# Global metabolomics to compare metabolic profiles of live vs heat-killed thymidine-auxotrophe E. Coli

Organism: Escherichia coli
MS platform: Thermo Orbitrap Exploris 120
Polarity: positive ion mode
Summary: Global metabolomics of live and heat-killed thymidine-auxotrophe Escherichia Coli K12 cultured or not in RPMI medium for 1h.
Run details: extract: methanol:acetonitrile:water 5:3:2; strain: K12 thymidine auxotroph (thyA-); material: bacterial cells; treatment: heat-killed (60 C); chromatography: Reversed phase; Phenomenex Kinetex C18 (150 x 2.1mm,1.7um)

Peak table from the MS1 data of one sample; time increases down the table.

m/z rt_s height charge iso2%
175.098 151 1.0e5 - -
712.480 151 7.4e4 - -
532.411 151 5.6e4 - -
580.416 151 3.7e4 2 -
793.758 152 5.6e4 - -
219.135 152 5.0e4 - -
154.117 152 3.6e4 - -
210.171 152 3.5e4 - -
710.474 152 6.9e5 - -
553.390 152 4.4e5 - -
531.408 152 1.9e5 - -
378.321 152 1.1e5 - -
456.221 152 5.4e4 - -
367.133 152 4.7e4 - -
521.321 153 9.3e4 - -
576.466 153 8.7e4 1 -
536.390 153 4.6e4 - -
97.076 153 5.4e5 - -
176.106 153 6.2e4 - -
130.134 153 4.0e4 - -
100.013 153 3.7e4 - -
428.337 153 3.5e4 - -
711.477 154 2.9e5 - -
732.456 154 2.7e5 1 -
521.287 154 1.0e5 1 -
371.709 154 4.2e4 - -
384.311 154 4.1e4 - -
544.364 154 9.2e4 1 -
800.443 154 6.3e4 - -
76.611 154 5.0e4 - -
679.419 154 4.0e4 - -
772.274 154 3.5e4 - -
414.238 154 1.1e5 - -
110.522 154 1.1e5 - -
516.332 154 6.7e4 - -
392.256 154 6.5e4 - -
409.283 154 5.2e4 - -
437.314 154 4.9e4 - -
492.364 154 4.7e4 - -
514.377 154 4.6e4 - -
686.201 154 4.3e4 - -
72.081 154 3.6e4 - -
115.050 154 1.3e5 - -
404.236 154 3.5e4 - -
124.051 155 5.2e4 - -
85.040 155 4.2e4 - -
202.135 155 2.8e5 1 -
409.292 155 7.8e4 - -
644.495 155 4.6e4 - -
504.306 155 4.2e4 - -
387.310 155 3.9e4 - -
547.302 155 4.9e4 - -
790.414 155 3.7e4 - -
608.429 155 3.5e4 - -
600.469 156 8.3e4 - -
537.536 156 5.2e4 - -
354.895 156 4.8e4 - -
816.641 156 3.5e4 - -
172.115 156 1.2e5 - -
280.263 156 1.0e5 - -
499.340 156 8.8e4 - -
389.266 156 4.5e4 - -
556.860 156 4.3e4 - -
376.319 156 4.0e5 1 -
336.326 156 3.3e5 1 -
353.121 156 2.2e5 - -
415.043 156 1.6e5 - -
556.442 156 1.5e5 1 -
417.040 156 9.2e4 - -
498.901 156 9.0e4 - -
355.117 156 4.2e4 - -
399.395 156 4.2e4 - -
110.522 156 1.0e5 - -
684.203 156 8.4e4 1 -
868.430 156 3.6e4 - -
175.098 157 9.1e4 - -
365.245 157 8.8e4 - -
407.277 157 8.2e4 - -
125.107 157 7.6e4 - -
134.071 157 7.0e4 - -
402.321 157 6.5e4 - -
135.079 157 5.9e4 - -
216.125 157 5.3e4 - -
84.064 157 4.8e4 - -
108.056 157 4.4e4 - -
133.033 157 4.3e4 - -
144.113 157 4.2e4 - -
72.081 157 4.1e4 - -
126.066 157 3.7e4 - -
123.092 157 3.7e4 - -
512.416 157 1.6e5 1 -
488.873 157 7.6e4 - -
850.252 157 6.7e4 - -
427.246 157 5.2e4 - -
193.145 157 5.0e4 - -
242.925 157 4.4e4 - -
235.167 157 4.3e4 - -
243.942 157 3.9e4 - -
716.523 157 3.5e4 - -
158.964 157 6.8e5 - -
